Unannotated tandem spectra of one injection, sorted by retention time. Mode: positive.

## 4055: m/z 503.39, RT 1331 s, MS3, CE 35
486.3343:71 485.4770:238 469.3101:39 468.3069:567 451.4023:45 450.1566:33 432.3368:61 423.6847:43 390.2563:118 375.1764:73 357.3506:465 356.7181:79 341.4030:33 340.1339:178 322.4960:37 262.2029:999 244.1952:107 242.0728:202 226.1371:110 225.3594:88 209.1476:42 147.2631:32

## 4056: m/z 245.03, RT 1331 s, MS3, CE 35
226.9081:500 217.0426:999 210.1865:47 185.1670:387 157.9536:20 131.4605:21 130.0894:25 116.1183:27

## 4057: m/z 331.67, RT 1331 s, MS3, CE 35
325.9831:199 322.6503:316 316.3538:999 315.2454:194

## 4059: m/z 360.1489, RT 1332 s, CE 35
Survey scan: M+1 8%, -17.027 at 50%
351.8512:27 351.2127:47 347.8579:42 343.0474:999 342.3155:231 324.7896:105 282.7398:15 281.0754:15 261.8510:19 185.0100:11 180.8087:45 116.1123:12

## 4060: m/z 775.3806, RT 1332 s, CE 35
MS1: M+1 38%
757.3039:117 739.2006:188 692.7874:29 656.4733:60 585.1830:21 561.2960:154 559.2557:930 541.3199:999 531.2529:78 523.3782:161 513.1483:33 505.1174:27 496.3787:72 490.2392:86 470.1924:48 454.0904:16 428.1354:31 406.4034:15 385.0505:22 345.2986:37 299.2455:16 217.1190:18

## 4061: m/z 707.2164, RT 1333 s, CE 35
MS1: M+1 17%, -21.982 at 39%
688.9500:29 672.3217:10 671.2183:142 589.0717:33 533.1414:77 485.6862:16 428.1894:20 365.3452:999 320.1490:51

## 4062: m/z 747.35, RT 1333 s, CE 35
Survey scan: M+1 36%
730.4558:837 729.3923:370 712.5451:72 632.5186:999 615.4420:203 614.4760:257 601.2484:328 565.4292:79 534.1907:88 517.3126:454 516.4592:286 503.3718:977 500.3179:78 486.4713:164 478.4476:95 446.4946:87 390.1883:160 375.1307:106 373.1697:102 357.9285:285 262.2056:386 245.0381:294

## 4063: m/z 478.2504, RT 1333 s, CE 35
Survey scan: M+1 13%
460.3792:999 433.0080:138 423.4834:118 359.0977:696 315.2499:23 314.0480:32 288.1431:28 287.2426:18 269.9363:98

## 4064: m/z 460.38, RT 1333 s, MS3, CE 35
450.2299:254 442.0044:418 424.6876:999 359.0472:402 328.0608:230 271.9545:215 270.2823:390 172.9547:700

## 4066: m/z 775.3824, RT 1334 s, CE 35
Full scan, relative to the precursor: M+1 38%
757.8382:87 738.9727:23 561.2941:134 559.3770:999 541.1990:919 531.3030:27 523.4780:126 513.9429:21 513.0675:66 490.2376:126 470.1521:10 452.1335:30 428.3058:41 412.0911:18 394.9785:13 371.4231:26 354.9782:15 323.3652:31

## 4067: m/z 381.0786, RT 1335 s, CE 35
372.2372:342 364.2168:310 348.6808:999 289.7321:306 250.8455:105 166.0720:50

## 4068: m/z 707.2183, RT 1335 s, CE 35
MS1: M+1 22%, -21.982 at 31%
657.3950:86 623.9069:17 616.0585:22 605.9030:30 533.0165:93 490.5270:74 365.1465:999

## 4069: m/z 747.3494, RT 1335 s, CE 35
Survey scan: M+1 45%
730.3475:291 632.5159:549 614.4503:128 601.2622:300 557.0394:161 517.3795:650 516.2401:415 503.4997:999 499.9188:195 489.2642:238 486.4918:311 373.1674:86 372.2128:44 358.4276:413 329.7532:86 319.2681:192 266.3003:252 245.2277:96

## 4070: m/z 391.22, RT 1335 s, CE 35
382.8232:68 381.7001:98 373.2903:584 368.1615:16 358.4428:40 340.0869:22 300.9665:11 286.1337:830 278.9681:250 261.0235:11 260.3244:110 240.9375:13 214.9918:999 202.1144:16 201.2043:41 187.1627:359 177.1369:113 166.9434:130 158.9309:26 148.9818:337

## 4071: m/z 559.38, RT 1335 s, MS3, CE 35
541.3605:999 531.3594:47 523.2587:160 515.1249:14 513.2975:10 470.3522:24 445.9661:23 440.2383:51 401.2582:10 384.3486:21 383.1966:13 375.2188:16 373.0942:15 345.3222:52 308.5085:18 301.3786:18 288.0494:30

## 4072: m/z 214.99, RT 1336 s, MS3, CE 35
187.1676:999

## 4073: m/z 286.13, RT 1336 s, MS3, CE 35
240.9005:71 215.0184:999

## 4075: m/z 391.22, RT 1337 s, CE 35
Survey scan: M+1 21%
382.0253:16 379.4694:15 373.2586:476 366.9100:17 300.9478:12 286.1177:608 279.0131:154 260.7199:39 259.9894:33 241.0990:16 229.9740:24 215.0840:999 201.1388:28 187.1623:304 177.0447:121 166.9688:72 158.9272:25 149.0201:230 126.0852:10

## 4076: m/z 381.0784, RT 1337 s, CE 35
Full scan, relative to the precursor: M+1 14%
375.0455:525 371.3080:243 368.1918:350 365.7039:763 362.9818:999 362.1717:96 352.1502:402 328.1291:202 314.9760:692 298.3050:179 297.2062:369 266.1904:96 212.9628:277 147.0421:218

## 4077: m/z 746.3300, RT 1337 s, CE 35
728.4239:435 645.1760:89 599.3024:16 596.2101:39 595.4492:68 516.2933:999 499.3286:446 498.3277:272 482.2302:28 481.2068:17 480.1174:44 454.5073:23 429.1946:149 428.3572:58 411.4139:31 400.1616:42 388.1471:105 360.4067:35 353.2077:37 301.1587:27

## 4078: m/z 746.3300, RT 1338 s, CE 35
730.5157:412 729.3864:999 728.1179:141 712.6530:145 667.4588:124 657.0517:141 632.5009:190 614.3524:370 601.2951:429 517.2467:442 516.5538:484 503.3520:759 500.2429:333 499.2175:332 486.2300:250 390.2501:377 373.3649:164 372.3594:147 358.4083:215 357.3396:194 353.6550:120 245.2681:207

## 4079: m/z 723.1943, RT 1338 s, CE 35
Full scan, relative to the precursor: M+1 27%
658.6744:999 427.1031:710 355.5077:687

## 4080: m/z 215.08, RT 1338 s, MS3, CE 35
187.0284:999 130.6230:73

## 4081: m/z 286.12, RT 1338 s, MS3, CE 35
268.2991:33 241.1158:105 215.0729:999 201.2099:18 187.1384:26

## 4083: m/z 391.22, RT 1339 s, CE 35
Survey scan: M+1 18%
382.3885:13 373.2143:471 286.7886:26 286.0746:759 279.0988:105 261.2014:12 215.0116:999 201.1059:14 187.2097:425 177.0695:76 167.0102:73 158.9866:13 148.9789:149 142.8974:20

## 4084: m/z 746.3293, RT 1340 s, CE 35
729.2062:89 728.4310:811 711.1992:31 710.5944:122 686.6307:129 613.3492:157 545.1190:62 516.2013:971 499.3289:750 498.2072:999 482.1376:67 481.2654:79 480.2391:62 429.2854:116 412.1511:116 343.2621:44 318.3809:120 301.2927:92 231.1840:165

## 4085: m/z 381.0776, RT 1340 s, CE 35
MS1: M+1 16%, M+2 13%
372.1656:643 365.4697:872 362.5384:511 345.2452:999 313.5178:451 304.5414:735

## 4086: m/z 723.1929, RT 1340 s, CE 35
679.4180:999

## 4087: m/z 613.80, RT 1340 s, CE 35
579.4504:259 575.1230:268 460.3656:442 283.7353:999

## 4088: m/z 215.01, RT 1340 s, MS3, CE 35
187.0553:999

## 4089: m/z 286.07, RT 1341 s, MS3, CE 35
268.1074:18 241.1458:150 225.4203:25 214.9469:999 201.2035:13 187.1362:50

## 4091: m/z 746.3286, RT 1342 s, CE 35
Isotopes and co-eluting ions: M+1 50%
734.5607:48 728.4062:481 711.5126:52 706.3340:17 595.0956:24 578.5094:33 516.3309:999 503.4889:42 499.2948:504 498.3846:331 481.2297:140 480.2445:57 471.0670:64 464.2721:22 446.3083:35 429.1016:88 427.6803:22 388.0297:63 382.1013:52 318.2476:54 315.2950:25 300.2549:28

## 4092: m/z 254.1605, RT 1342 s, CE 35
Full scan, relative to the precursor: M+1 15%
237.1286:525 220.1542:57 212.0931:30 195.1555:999 194.0682:685 185.0517:19 165.8778:24

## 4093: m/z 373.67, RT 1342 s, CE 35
368.0606:40 365.8200:87 364.8919:999 357.9244:41 356.7357:147 339.9797:58 335.6603:25 330.2960:96 324.6611:30 318.1541:858 300.9196:127 278.2423:42 262.2349:99 246.1358:25 245.0143:528 232.0652:20 231.0395:63 217.1191:175 202.1544:38 180.9699:20 146.9365:42 129.9554:20

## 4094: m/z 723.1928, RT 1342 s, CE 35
705.3400:430 694.7321:474 681.7695:718 658.5850:354 597.5506:999 548.4578:361 543.6009:265 522.9042:286 343.0329:199

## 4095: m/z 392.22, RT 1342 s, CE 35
384.3463:74 377.8071:90 375.0148:19 374.3169:793 368.8327:39 335.3635:163 287.2152:845 261.3264:20 260.0534:49 222.8407:37 216.0816:999 215.0799:837 201.9304:19 188.1574:341 187.0771:245 177.9283:90 177.0758:46 167.1664:54 150.1147:62 125.9596:29

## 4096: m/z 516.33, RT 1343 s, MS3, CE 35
499.3655:999 498.3299:317 488.2045:22 481.1317:81 471.2572:36 463.3041:10 454.1904:51 400.4991:20 399.5179:19 388.3360:96 360.2067:95 324.8054:13 315.2635:118 301.2481:143 215.9336:41 194.1647:27

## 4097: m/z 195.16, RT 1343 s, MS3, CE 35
167.0775:999 152.9115:13 125.0555:99 97.9956:99 70.0601:36

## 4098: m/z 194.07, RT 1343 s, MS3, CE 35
177.2069:205 166.0266:999 96.9858:65

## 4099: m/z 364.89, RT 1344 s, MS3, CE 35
356.3429:999 347.2379:104 338.2525:110 333.8767:72 322.1166:37 321.2239:157 312.2234:152 295.9919:39 276.0508:92 202.0708:45 147.1171:84 121.5202:112

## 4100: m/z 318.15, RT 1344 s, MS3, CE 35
300.2610:277 288.0881:11 231.1161:358 214.2386:35 185.0329:999 156.9609:380 134.0316:72

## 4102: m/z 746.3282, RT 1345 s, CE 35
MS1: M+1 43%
730.4636:150 729.4044:999 632.3346:248 601.2833:57 596.2361:78 517.3229:865 516.2534:500 503.3316:173 500.1401:455 499.2695:323 498.3329:240 483.1697:116 482.1525:121 481.3418:126 471.8378:66 468.2500:56 429.1699:102 417.2383:70 389.0943:143 357.1342:94 244.9919:56 231.0112:61

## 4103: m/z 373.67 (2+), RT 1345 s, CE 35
642.6169:23 613.6353:23 516.2549:61 503.4410:361 499.4573:28 498.4301:20 450.2567:22 446.2670:33 429.2520:503 390.4001:94 365.9481:50 364.9631:999 358.0581:67 356.3737:124 318.1133:564 301.0977:100 262.2451:34 256.2508:20 245.0588:236 231.1306:30 217.1786:65 202.0000:32

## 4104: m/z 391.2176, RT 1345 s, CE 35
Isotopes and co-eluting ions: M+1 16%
384.4508:23 383.7754:266 377.9197:127 375.1427:25 374.2542:712 368.6925:20 348.1528:28 329.1418:25 320.1031:22 287.1671:972 286.0250:424 279.9369:129 216.1352:999 214.9930:650 188.1878:321 187.1658:337 178.0002:33 177.1965:138 166.9957:31 160.1730:44 150.0176:40 148.9073:44

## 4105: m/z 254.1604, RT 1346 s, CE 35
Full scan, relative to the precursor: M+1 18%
237.1085:484 220.2612:19 212.0989:53 208.9422:39 195.1619:999 194.1947:526 184.9129:12 140.0654:12

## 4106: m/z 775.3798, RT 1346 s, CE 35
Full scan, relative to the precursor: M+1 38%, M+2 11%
758.2277:186 583.8148:79 562.3787:150 561.5771:235 560.2917:999 559.2958:850 542.2878:754 541.3532:572 523.3397:260 513.1873:67 505.4398:91 497.4708:90 491.1036:83 478.9422:127 473.1141:60 452.4124:54 404.2872:55 394.2164:147 383.3286:115 375.2446:55 347.0188:69 346.1995:71

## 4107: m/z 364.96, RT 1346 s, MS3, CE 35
362.8941:46 360.1953:60 356.7757:331 356.1190:999 353.9529:51 347.6196:421 344.2910:128 339.9460:112 333.3483:91 321.8049:134 318.4040:54 312.2566:26 301.1592:194 298.3099:110 294.2205:64 289.6218:75 284.4336:24 272.7479:30 244.1731:28 231.1846:319 213.1057:30 202.2587:256

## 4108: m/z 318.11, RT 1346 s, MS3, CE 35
300.2639:405 231.1715:459 213.1386:21 202.7410:24 185.0396:999 157.0627:412 134.0084:46 112.1640:26 80.4728:16

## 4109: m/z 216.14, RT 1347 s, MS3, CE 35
188.1569:999 187.3074:302 172.1037:15

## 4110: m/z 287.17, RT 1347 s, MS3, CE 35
258.3013:72 216.1259:999 215.1435:540 187.0484:29 160.5218:42 111.8739:192

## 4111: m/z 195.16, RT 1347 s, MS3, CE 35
167.0961:999 165.1695:14 124.9860:86 98.0157:52 84.9168:56

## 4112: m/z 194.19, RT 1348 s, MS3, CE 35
177.0930:39 176.1088:42 167.1367:215 166.0509:999 152.7201:19 124.8909:86 96.9190:67 88.1437:15 70.1375:45

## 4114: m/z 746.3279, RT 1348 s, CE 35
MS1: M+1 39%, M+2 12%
730.2000:121 729.2370:913 712.2560:74 632.4915:162 517.3925:883 516.3484:758 503.3343:121 500.2851:840 499.1537:999 489.2356:59 482.3685:251 481.2877:160 480.1477:86 465.2732:115 463.3632:63 454.3133:79 446.4500:77 430.2806:71 429.2985:155 388.1523:140 342.0826:69 300.9761:82

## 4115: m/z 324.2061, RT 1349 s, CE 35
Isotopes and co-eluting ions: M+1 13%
306.1035:16 268.2594:999 212.2162:32 184.0758:12 148.9839:16

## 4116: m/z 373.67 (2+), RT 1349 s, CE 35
613.2230:15 516.3622:118 503.3920:192 499.2738:39 446.2416:54 431.2144:19 429.2037:747 390.2928:40 365.8204:29 364.8948:999 358.0509:19 356.4566:83 355.4107:19 352.3979:19 318.2421:714 301.0826:152 298.0241:15 262.0012:20 245.0841:81 231.1492:86 216.9319:16 202.1327:25

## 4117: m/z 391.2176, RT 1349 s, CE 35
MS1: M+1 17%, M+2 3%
383.8873:429 382.9983:34 377.9314:98 375.4482:54 374.1646:662 350.2684:29 335.1619:124 320.3774:48 287.1433:915 286.1375:234 279.8196:156 277.8514:43 216.0780:999 214.9624:839 201.1479:32 188.1362:390 187.0759:305 178.0801:99 177.0334:162 160.1448:28 150.0501:33 148.9864:46

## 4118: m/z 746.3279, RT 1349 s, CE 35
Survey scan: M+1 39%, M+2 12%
731.4526:170 730.5377:217 729.5460:425 713.6098:91 712.2962:100 633.3131:133 632.4983:160 602.2776:131 574.0124:92 518.2449:951 517.3057:999 516.4160:320 503.5069:236 501.3979:318 500.2181:866 499.1810:537 498.4777:184 482.1595:120 373.2840:89 359.1493:95 358.0082:214 301.2208:117

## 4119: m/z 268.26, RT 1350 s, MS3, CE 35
252.2030:66 212.0357:999 184.0909:16

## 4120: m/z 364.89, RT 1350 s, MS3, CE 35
357.0157:152 356.1407:999 347.5939:99 342.3256:29 339.9968:20 335.4392:87 326.7319:44 307.7177:27 302.5101:12 301.1014:116 300.4305:27 284.9244:28 284.2441:76 280.2079:23 256.1578:11 230.9422:64 203.1930:13 201.9893:107 184.9848:24 134.0129:13

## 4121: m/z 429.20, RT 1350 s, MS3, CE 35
412.0774:433 401.1175:19 384.0889:51 317.9615:34 301.1458:999 272.9114:26 256.0997:21 231.0909:84 227.8457:18 215.9640:12 202.1071:348 197.8777:20 184.8940:46 173.9499:19 170.2110:11 156.9563:16 111.7381:38

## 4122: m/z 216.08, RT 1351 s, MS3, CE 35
198.9004:62 188.1785:999 187.4384:135

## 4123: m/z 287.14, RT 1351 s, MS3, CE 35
269.3124:19 242.2301:87 226.1158:10 223.4229:13 216.0867:999 215.0470:277

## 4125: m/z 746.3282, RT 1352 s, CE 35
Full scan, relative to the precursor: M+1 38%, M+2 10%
730.3544:155 729.4942:902 728.6841:276 632.8014:55 621.1854:129 517.3190:999 516.2244:913 503.4971:122 500.2661:578 499.3171:854 498.2945:255 483.2865:69 482.2085:56 481.4133:93 480.1881:53 471.3325:105 447.1951:106 446.2138:73 429.4152:133 388.1686:56 326.1978:58 300.9805:52

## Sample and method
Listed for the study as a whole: food metagenome, blank sample
Instrument: LTQ-FT (Thermo Fisher Scientific)
This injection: food: Yogurt; organism: food metagenome
Study: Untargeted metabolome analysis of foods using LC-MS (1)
